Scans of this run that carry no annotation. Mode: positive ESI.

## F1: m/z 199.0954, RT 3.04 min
107.088 / 8.8
109.012 / 6.6
109.993 / 10.1
110.106 / 8.8
124.991 / 6.7
125.088 / 6.8
130.117 / 5.9
134.987 / 10.6
149.041 / 7.4
153.071 / 7.4
155.072 / 8.5
180.123 / 7.5
181.065 / 13.7
181.114 / 12.3
183.111 / 7.0
183.136 / 9.1
197.075 / 6.1
199.094 / 100.0

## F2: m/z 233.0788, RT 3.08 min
92.062 / 2.8
109.104 / 4.1
118.968 / 3.3
122.108 / 2.6
133.058 / 2.4
151.113 / 4.8
169.125 / 6.3
173.068 / 7.3
179.102 / 3.2
191.136 / 3.7
197.120 / 5.1
205.071 / 2.6
205.131 / 4.5
214.105 / 3.1
215.091 / 2.5
215.125 / 21.4
216.128 / 3.7
233.082 / 100.0

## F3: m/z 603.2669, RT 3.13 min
181.042 / 5.2
209.045 / 5.1
227.062 / 6.7
245.069 / 11.3
259.102 / 5.9
261.115 / 5.4
263.081 / 18.5
337.113 / 5.5
338.046 / 4.8
365.088 / 4.7
414.137 / 5.6
415.161 / 100.0
416.143 / 12.4
416.184 / 9.4
417.114 / 5.1
417.173 / 6.7
431.167 / 4.9
456.190 / 4.7

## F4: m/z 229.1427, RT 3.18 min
86.027 / 5.3
103.046 / 3.0
105.033 / 3.6
127.115 / 5.1
135.080 / 4.0
145.089 / 4.3
149.065 / 5.4
155.152 / 3.2
155.996 / 4.5
173.115 / 3.2
183.119 / 4.2
195.060 / 3.9
196.068 / 3.5
201.106 / 3.6
210.184 / 5.0
211.095 / 14.3
212.122 / 13.3
229.142 / 100.0

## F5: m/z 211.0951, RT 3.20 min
98.986 / 5.9
105.037 / 24.7
106.037 / 3.7
106.077 / 6.3
149.031 / 7.9
149.058 / 46.3
150.064 / 6.3
151.077 / 8.9
164.024 / 6.2
166.113 / 12.3
170.138 / 5.2
174.092 / 4.4
182.131 / 6.7
193.066 / 5.0
193.085 / 7.8
193.126 / 5.1
196.140 / 4.5
211.093 / 100.0

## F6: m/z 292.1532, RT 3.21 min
86.100 / 79.5
137.049 / 72.3
149.104 / 97.6
161.099 / 60.2
165.063 / 84.3
177.045 / 62.6
184.098 / 83.1
209.110 / 61.4
209.150 / 78.3
212.955 / 90.4
217.073 / 75.9
225.153 / 67.5
233.143 / 94.0
257.140 / 63.8
273.177 / 69.8
274.182 / 80.7
285.050 / 68.7
290.173 / 100.0

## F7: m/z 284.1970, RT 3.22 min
111.081 / 11.0
114.058 / 13.8
115.074 / 12.5
146.095 / 10.9
152.110 / 11.2
177.176 / 12.5
181.162 / 13.1
183.100 / 10.4
207.174 / 10.2
247.239 / 11.8
252.168 / 14.5
265.159 / 10.4
265.262 / 10.7
267.152 / 22.8
267.194 / 13.6
268.162 / 12.3
282.183 / 11.0
284.197 / 100.0

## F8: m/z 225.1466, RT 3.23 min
96.056 / 19.1
105.070 / 100.0
109.071 / 28.3
121.100 / 23.0
133.050 / 19.1
133.071 / 36.0
135.114 / 25.4
139.120 / 20.1
151.081 / 35.0
163.113 / 19.4
167.141 / 23.0
181.115 / 22.3
182.078 / 29.3
191.115 / 37.1
206.111 / 25.8
207.103 / 63.9
209.068 / 22.3
209.116 / 42.7

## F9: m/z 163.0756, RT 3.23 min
105.031 / 100.0
107.089 / 60.2

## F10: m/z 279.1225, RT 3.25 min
109.102 / 15.0
117.068 / 12.2
137.049 / 17.0
155.108 / 7.4
173.121 / 11.7
181.129 / 12.0
201.112 / 7.7
213.146 / 9.7
223.103 / 12.5
235.094 / 8.2
243.131 / 17.3
255.028 / 10.7
256.119 / 7.6
259.146 / 10.3
263.192 / 10.0
277.132 / 7.7
277.160 / 15.4
279.123 / 100.0

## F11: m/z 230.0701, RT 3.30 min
105.033 / 100.0
106.039 / 13.1
107.032 / 6.8
145.021 / 7.1
149.058 / 26.5
150.064 / 22.0
151.064 / 11.2
160.992 / 6.4
163.026 / 11.2
178.998 / 10.7
181.030 / 6.6
197.009 / 23.2
211.086 / 8.5
212.102 / 25.8
213.099 / 5.7
215.021 / 41.8
225.069 / 5.7
230.068 / 25.2

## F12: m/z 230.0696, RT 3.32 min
88.044 / 21.3
93.067 / 14.8
100.080 / 18.3
105.035 / 100.0
106.032 / 16.3
150.064 / 56.2
160.991 / 28.2
167.111 / 26.0
170.150 / 18.5
186.148 / 16.3
195.105 / 14.0
197.017 / 22.1
212.092 / 13.6
212.104 / 17.2
213.153 / 29.7
214.145 / 17.4
215.019 / 41.9
230.073 / 58.3

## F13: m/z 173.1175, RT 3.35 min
109.103 / 64.4
110.118 / 7.2
114.082 / 20.0
138.103 / 7.6
139.103 / 22.4
155.101 / 39.6
155.117 / 24.4
156.112 / 17.6
173.114 / 100.0

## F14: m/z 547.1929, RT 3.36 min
233.077 / 16.7
234.084 / 2.2
335.188 / 2.4
337.104 / 100.0
338.110 / 24.2
339.101 / 2.4

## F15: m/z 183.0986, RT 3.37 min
97.970 / 12.6
109.102 / 11.5
114.059 / 15.2
124.119 / 13.1
154.104 / 11.0
159.974 / 26.2
165.084 / 38.5
165.123 / 4.3
167.067 / 11.2
167.112 / 17.9
179.124 / 16.6
183.101 / 100.0

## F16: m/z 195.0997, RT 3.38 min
93.040 / 4.9
97.998 / 3.0
112.963 / 4.7
131.082 / 1.4
133.944 / 1.7
177.134 / 4.9
179.032 / 6.6
190.972 / 5.5
195.097 / 100.0

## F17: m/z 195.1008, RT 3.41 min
107.068 / 76.8
149.138 / 100.0
160.060 / 100.0
191.058 / 69.6

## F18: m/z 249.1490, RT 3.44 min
81.064 / 70.9
91.057 / 66.7
113.071 / 58.1
114.998 / 54.8
121.024 / 52.7
129.055 / 84.9
130.044 / 66.7
136.073 / 43.0
148.129 / 52.7
149.052 / 55.9
173.121 / 53.7
183.095 / 54.8
194.116 / 49.5
204.163 / 100.0
216.029 / 45.1
230.045 / 54.8
230.152 / 52.7
232.206 / 51.6

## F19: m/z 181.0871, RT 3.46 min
105.037 / 100.0
115.983 / 10.4
119.080 / 14.2
123.045 / 53.4
124.051 / 17.0
158.982 / 17.0
159.972 / 23.0
163.080 / 33.2
163.127 / 15.9
165.102 / 11.0
166.042 / 15.3
177.986 / 13.4

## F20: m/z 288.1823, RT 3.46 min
97.060 / 31.4
111.080 / 35.0
129.877 / 30.1
174.073 / 24.3
177.092 / 23.4
179.112 / 30.5
215.158 / 25.2
223.007 / 47.8
242.152 / 27.9
242.176 / 55.3
243.186 / 29.6
246.028 / 40.3
248.130 / 30.1
270.140 / 96.0
270.176 / 100.0
271.143 / 67.7
271.172 / 45.1
273.184 / 23.9

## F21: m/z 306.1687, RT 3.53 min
93.073 / 2.2
107.070 / 1.9
109.106 / 1.9
123.077 / 2.2
169.038 / 1.5
192.109 / 1.5
195.135 / 1.8
218.112 / 1.6
221.112 / 1.7
259.095 / 1.5
269.113 / 1.9
287.132 / 1.6
288.157 / 3.1
288.193 / 4.5
290.184 / 3.7
290.214 / 3.5
304.210 / 2.0
306.165 / 100.0

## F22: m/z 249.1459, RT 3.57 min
97.109 / 4.9
105.068 / 5.7
115.076 / 6.9
157.130 / 5.3
160.077 / 7.0
177.029 / 7.5
194.148 / 6.3
219.027 / 6.7
220.128 / 5.0
228.085 / 6.6
229.044 / 6.7
230.157 / 5.1
231.104 / 6.8
231.122 / 10.7
232.147 / 7.8
233.142 / 5.4
233.175 / 5.3
249.145 / 100.0

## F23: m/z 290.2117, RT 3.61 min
84.085 / 5.8
107.084 / 5.8
119.084 / 5.2
144.048 / 6.5
147.121 / 5.4
157.086 / 5.8
183.133 / 5.2
186.139 / 5.3
190.161 / 6.2
196.126 / 5.3
204.147 / 5.2
237.146 / 5.2
244.214 / 6.4
254.088 / 5.3
272.204 / 9.5
273.177 / 11.6
274.227 / 6.0
290.208 / 100.0

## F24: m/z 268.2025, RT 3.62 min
95.048 / 9.6
111.066 / 8.6
116.065 / 8.2
123.066 / 9.1
125.083 / 7.9
133.083 / 7.8
169.075 / 8.0
209.119 / 9.6
218.115 / 7.8
224.166 / 22.4
233.152 / 11.1
241.074 / 9.9
249.186 / 12.4
251.120 / 7.9
251.163 / 11.5
252.151 / 15.7
252.204 / 10.3
268.201 / 100.0

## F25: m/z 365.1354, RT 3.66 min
81.069 / 1.3
99.043 / 1.7
140.075 / 1.2
141.092 / 1.5
149.094 / 1.6
167.099 / 2.0
184.136 / 1.4
210.109 / 1.2
274.217 / 1.4
292.195 / 1.4
329.236 / 1.4
346.205 / 1.3
346.229 / 1.8
347.216 / 1.9
349.194 / 2.2
363.176 / 5.1
363.266 / 4.8
365.136 / 100.0

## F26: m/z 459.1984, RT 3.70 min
182.147 / 5.4
204.094 / 5.3
225.068 / 3.9
233.078 / 100.0
234.087 / 15.1
245.148 / 3.7
247.069 / 4.5
249.052 / 6.5
249.110 / 85.4
250.088 / 5.2
274.049 / 4.1
353.227 / 4.3
379.146 / 4.5
404.267 / 4.2
439.226 / 4.2
457.239 / 15.5
457.276 / 7.9
457.307 / 6.3

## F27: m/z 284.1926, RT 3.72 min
107.049 / 100.0
114.068 / 76.6
114.127 / 31.3
129.093 / 19.1
133.068 / 41.3
154.109 / 23.6
167.144 / 19.7
172.134 / 54.2
175.117 / 19.4
185.129 / 23.4
189.126 / 23.4
247.241 / 26.2
250.178 / 20.5
253.075 / 20.5
265.179 / 28.8
265.260 / 24.5
267.179 / 27.3
277.097 / 19.1

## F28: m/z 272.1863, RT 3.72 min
100.077 / 43.8
108.081 / 11.9
109.103 / 20.4
138.100 / 13.5
141.060 / 18.0
161.073 / 11.9
168.145 / 11.7
170.164 / 13.0
190.121 / 14.6
192.136 / 18.0
193.166 / 18.9
207.138 / 15.3
209.147 / 11.9
211.139 / 12.1
234.146 / 14.4
254.162 / 26.5
255.200 / 12.6
272.187 / 100.0

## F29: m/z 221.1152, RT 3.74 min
95.089 / 80.3
120.092 / 74.3
125.098 / 75.8
151.112 / 83.4
153.092 / 72.7
163.074 / 81.8
165.117 / 50.0
197.051 / 62.1
203.125 / 100.0
204.145 / 66.7
204.182 / 51.5
210.067 / 19.7
211.065 / 81.8
216.095 / 44.0
217.050 / 51.5

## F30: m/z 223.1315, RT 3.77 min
96.084 / 10.0
99.034 / 15.4
99.050 / 17.9
107.056 / 13.9
116.071 / 11.4
149.987 / 13.6
181.140 / 22.1
183.110 / 13.2
189.124 / 17.9
190.052 / 14.3
200.979 / 16.8
204.142 / 18.9
204.178 / 7.5
205.156 / 15.7
207.097 / 10.4
213.219 / 6.4
223.130 / 100.0

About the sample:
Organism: Homo sapiens
Mass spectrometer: maXis
Sample: material: skin swab; clinical group: deceased; treatment: decomposition of donor body outdoors; method: reverse phase C18, positive ESI, maXis II; extract: 80% methanol
Data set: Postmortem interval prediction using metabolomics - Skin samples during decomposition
